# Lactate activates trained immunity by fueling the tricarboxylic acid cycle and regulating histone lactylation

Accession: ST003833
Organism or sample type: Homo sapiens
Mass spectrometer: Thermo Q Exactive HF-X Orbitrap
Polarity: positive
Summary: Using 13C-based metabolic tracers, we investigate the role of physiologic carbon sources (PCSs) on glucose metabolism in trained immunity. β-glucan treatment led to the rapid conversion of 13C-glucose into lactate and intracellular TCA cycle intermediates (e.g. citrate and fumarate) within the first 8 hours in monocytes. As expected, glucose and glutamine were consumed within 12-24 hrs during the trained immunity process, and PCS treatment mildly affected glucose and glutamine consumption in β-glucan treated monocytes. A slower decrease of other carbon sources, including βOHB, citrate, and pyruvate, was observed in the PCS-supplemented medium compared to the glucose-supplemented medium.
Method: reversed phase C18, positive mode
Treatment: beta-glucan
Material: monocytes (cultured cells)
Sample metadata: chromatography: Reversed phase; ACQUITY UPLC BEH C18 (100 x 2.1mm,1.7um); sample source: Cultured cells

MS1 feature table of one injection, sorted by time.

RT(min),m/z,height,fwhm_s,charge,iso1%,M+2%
5.52,610.3310,9.2e3,6,-,-,-
5.53,599.8317,5.7e4,4,2,65,-
5.53,394.1969,9.5e3,3,-,-,-
5.54,601.9746,1.0e4,3,-,-,-
5.54,588.8707,9.7e3,4,2,58,-
5.55,569.3652,7.4e4,4,1,26,6
5.55,566.4270,3.2e4,5,1,37,5
5.55,391.2012,1.2e4,6,1,23,-
5.55,630.8411,1.1e4,5,-,-,-
5.55,560.2886,1.9e4,4,2,56,-
5.55,505.2690,1.4e4,4,3,70,-
5.55,608.9367,1.1e4,4,3,103,-
5.56,448.2091,3.8e4,4,1,35,-
5.56,460.2608,9.1e3,5,3,79,-
5.57,406.1621,2.5e4,3,1,18,-
5.57,423.9072,1.9e4,4,3,48,-
5.57,444.7097,1.1e4,3,2,56,-
5.58,476.7437,3.6e4,3,2,40,-
5.58,603.7994,1.0e4,3,2,65,-
5.59,551.1842,2.7e4,6,1,26,9
5.59,525.2345,1.6e4,3,1,28,-
5.59,619.3045,1.0e4,4,2,106,-
5.59,508.4796,9.2e3,2,-,-,-
5.60,634.5947,1.7e4,6,2,96,-
5.60,619.5555,1.5e4,4,-,-,-
5.61,427.7159,6.5e4,4,2,42,-
5.61,462.1901,3.9e4,4,-,-,-
5.61,634.8452,2.3e4,7,2,40,-
5.61,460.2470,2.0e4,4,1,24,-
5.61,508.0783,1.5e4,4,-,-,-
5.61,399.2458,1.4e4,4,2,46,-
5.61,508.2790,1.3e4,6,-,-,-
5.61,507.8778,9.9e3,5,-,-,-
5.62,390.7326,1.0e4,4,2,50,-
5.63,522.6167,4.5e4,6,1,16,-
5.63,599.5744,2.7e4,5,2,73,-
5.63,622.8211,2.4e4,4,2,75,-
5.63,480.6155,1.1e4,4,3,63,-
5.64,493.2711,2.9e4,4,2,59,-
5.65,522.9510,4.2e4,6,3,55,-
5.65,472.3126,1.4e4,3,1,22,-
5.65,450.2248,2.1e4,4,-,-,-
5.65,633.3233,1.8e4,8,1,33,13
5.65,516.2010,9.4e3,4,1,30,-
5.66,424.2317,9.4e3,8,2,46,-
5.67,392.2540,3.6e4,4,1,25,-
5.68,520.2322,2.5e4,18,-,-,-
5.68,504.2816,1.6e4,6,1,23,-
5.68,408.1778,1.4e4,4,1,13,-
5.68,410.2521,1.2e4,4,2,31,-
5.68,557.2685,1.6e4,4,2,86,-
5.69,596.9176,1.4e4,5,-,-,-
5.70,557.5192,1.6e4,4,2,42,-
5.70,480.2006,1.2e4,8,-,-,-
5.70,443.2846,1.1e4,5,1,20,-
5.72,421.2591,1.7e4,4,2,37,-
5.73,412.7458,1.1e4,4,2,51,-
5.75,547.3179,9.1e3,3,3,61,-
5.76,623.5598,2.0e4,5,2,86,-
5.76,402.2054,1.4e4,3,1,28,-
5.76,637.3004,1.0e4,4,2,83,-
5.78,623.8106,2.3e4,5,2,51,-
5.79,401.2615,1.2e4,4,2,49,-
5.80,556.3393,1.7e4,2,2,55,-
5.80,518.3170,1.2e4,9,-,-,-
5.80,392.7483,1.1e4,4,2,46,-
5.80,586.3270,1.0e4,3,3,83,-
5.80,474.2267,7.8e4,3,2,47,-
5.80,594.3120,1.3e4,4,2,100,-
5.80,596.8173,1.1e4,8,-,-,-
5.81,443.2721,1.5e4,4,2,39,-
5.82,448.2690,1.9e4,4,1,22,-
5.82,646.9964,1.8e4,4,3,103,-
5.82,407.1922,1.7e4,7,-,-,-
5.83,601.3007,2.1e4,4,2,62,-
5.83,557.0240,2.1e4,5,-,-,-
5.83,623.8250,1.1e4,4,-,-,-
5.83,623.5743,9.6e3,4,2,102,-
5.84,450.2248,9.7e4,4,1,22,4
5.84,606.2674,3.0e4,43,-,-,-
5.84,556.7733,1.9e4,3,2,68,-
5.84,638.6024,1.8e4,5,-,-,-
5.84,404.2217,1.5e4,3,1,41,-
5.84,454.2798,1.4e4,33,-,-,-
5.84,504.3377,1.3e4,6,1,22,-
5.84,487.3111,1.2e4,4,-,-,-
5.84,569.3654,1.2e4,4,1,35,-
5.84,638.3519,1.0e4,5,-,-,-
5.85,518.2166,4.1e4,5,1,24,-
5.85,638.8535,1.3e4,4,-,-,-
5.85,601.8170,1.2e4,3,2,67,-
5.86,540.3305,2.0e4,7,2,49,-
5.86,602.0678,1.0e4,5,-,-,-
5.87,408.1778,5.9e4,4,1,19,-
5.87,547.3020,1.3e4,5,-,-,-
5.88,436.2108,6.6e4,3,1,23,-
5.88,600.3589,1.9e4,3,2,47,-
5.88,622.4296,1.4e4,14,-,-,-
5.88,622.2616,1.3e4,28,1,37,-
5.88,406.2484,1.0e4,3,2,37,-
5.88,622.5211,1.0e4,5,-,-,-
5.88,418.2586,9.5e3,3,-,-,-
5.89,608.2833,2.4e4,35,-,-,-
5.89,613.3365,2.0e4,3,2,49,-
5.89,423.2746,1.7e4,4,2,41,-
5.89,553.7798,1.3e4,4,-,-,-
5.89,547.6365,1.2e4,5,-,-,-
5.89,468.8337,1.1e4,4,-,-,-
5.89,414.7614,1.0e4,5,2,38,-
5.90,585.5400,2.5e4,4,2,81,-
5.90,465.2854,1.3e4,4,2,45,-
5.90,509.5114,1.2e4,6,2,62,-
5.90,469.0339,9.7e3,3,-,-,-
5.90,585.7908,3.0e4,4,2,39,-
5.90,536.2816,1.2e4,4,3,97,-
5.90,514.7697,1.1e4,4,-,-,-
5.90,468.6335,9.6e3,4,-,-,-
5.91,450.1902,1.4e5,4,1,21,5
5.91,514.2681,1.2e5,6,-,-,-
5.91,526.7459,3.2e4,6,2,52,-
5.91,583.2867,2.4e4,10,2,47,-
5.91,564.8208,9.2e3,8,-,-,-
5.92,526.4945,2.0e4,5,-,-,-
5.92,509.7618,1.6e4,4,-,-,-
5.92,554.0298,1.2e4,6,-,-,-
5.92,607.2711,1.1e4,19,-,-,-
5.92,513.0156,1.0e4,3,-,-,-
5.92,411.2637,1.0e4,4,3,99,-
5.92,563.2539,9.7e3,5,2,95,-
5.93,482.3239,1.9e4,94,-,-,-
5.93,622.3390,1.7e4,4,-,-,-
5.93,494.2167,1.4e4,4,-,-,-
5.93,517.0261,1.3e4,3,2,51,-
5.93,405.1903,1.1e4,38,-,-,-
5.93,407.2172,1.1e4,4,-,-,-
5.93,549.7796,9.2e3,5,-,-,-
5.94,430.1640,9.2e4,3,1,17,-
5.94,639.3342,3.9e4,4,3,77,-
5.94,551.2782,3.4e4,5,-,-,-
5.94,648.3137,3.2e4,42,-,-,-
5.94,562.3430,2.8e4,7,2,51,-
5.94,526.9967,2.0e4,5,2,58,-
5.94,448.2110,1.6e4,3,-,-,-
5.94,545.3171,1.3e4,6,2,61,-
5.94,478.2215,1.2e4,4,-,-,-
5.94,563.5043,1.1e4,6,1,34,-
5.94,517.2765,1.0e4,4,-,-,-
5.94,490.2209,9.1e3,6,-,-,-
5.94,583.0357,2.6e4,9,2,75,-
5.95,556.3450,2.4e4,3,2,69,-
5.95,522.3209,1.1e4,3,2,59,-
5.96,477.2532,6.8e4,6,-,-,-
5.96,636.3359,5.3e4,6,1,8,-
5.96,548.3644,2.5e4,4,1,28,-
5.96,581.2791,2.3e4,4,2,85,-
5.96,584.8580,2.3e4,8,-,-,-
5.96,630.3585,2.0e4,3,-,-,-
5.96,529.1936,1.7e4,3,2,78,-
5.96,571.8094,1.6e4,5,-,-,-
5.96,531.3378,1.4e4,4,-,-,-
5.96,637.0043,1.2e4,5,-,-,-
5.96,559.2360,1.1e4,4,-,-,-
5.96,446.2396,1.1e4,4,-,-,-
5.96,501.2015,1.0e4,4,-,-,-
5.96,571.5585,1.0e4,5,-,-,-
5.96,428.2618,9.1e3,4,-,-,-
5.96,477.5040,6.3e4,6,-,-,-
5.96,466.2332,3.1e4,4,3,78,-
5.96,636.6701,2.7e4,6,-,-,-
5.96,571.6092,2.7e4,4,-,-,-
5.96,606.5995,1.4e4,4,-,-,-
5.96,528.5184,1.2e4,6,-,-,-
5.96,571.9436,1.0e4,4,-,-,-
5.97,513.7300,2.2e4,4,2,57,-
5.98,642.3685,1.9e4,3,2,71,-
5.98,630.8598,1.4e4,3,-,-,-
5.98,514.5125,1.1e4,5,-,-,-
5.98,636.0015,5.9e4,6,-,-,-
5.98,592.0440,1.6e4,6,-,-,-
5.98,554.6292,1.4e4,5,3,105,-
5.98,606.3491,1.3e4,6,2,77,-
5.98,640.4021,1.3e4,3,-,-,-
5.98,445.2879,1.3e4,5,-,-,-
5.98,636.5709,1.2e4,4,-,-,-
5.98,624.0516,1.2e4,6,-,-,-
5.98,586.8339,9.8e3,7,-,-,-
5.98,487.2989,9.4e3,4,2,55,-
5.99,570.9406,6.6e4,4,3,84,-
5.99,477.7547,3.6e4,6,-,-,-
5.99,584.3562,3.0e4,8,1,27,-
5.99,443.1711,2.8e4,4,1,18,-
5.99,479.9182,1.7e4,4,3,76,-
5.99,478.0052,1.4e4,6,-,-,-
6.00,591.5430,8.6e4,6,-,-,-
6.00,491.7595,2.7e4,6,-,-,-
6.00,491.5087,1.9e4,6,2,70,-
6.00,600.2660,1.5e4,4,2,66,-
6.00,581.2950,1.3e4,4,-,-,-
6.00,398.1488,1.0e4,4,-,-,-
6.00,623.8009,1.0e4,4,2,121,-
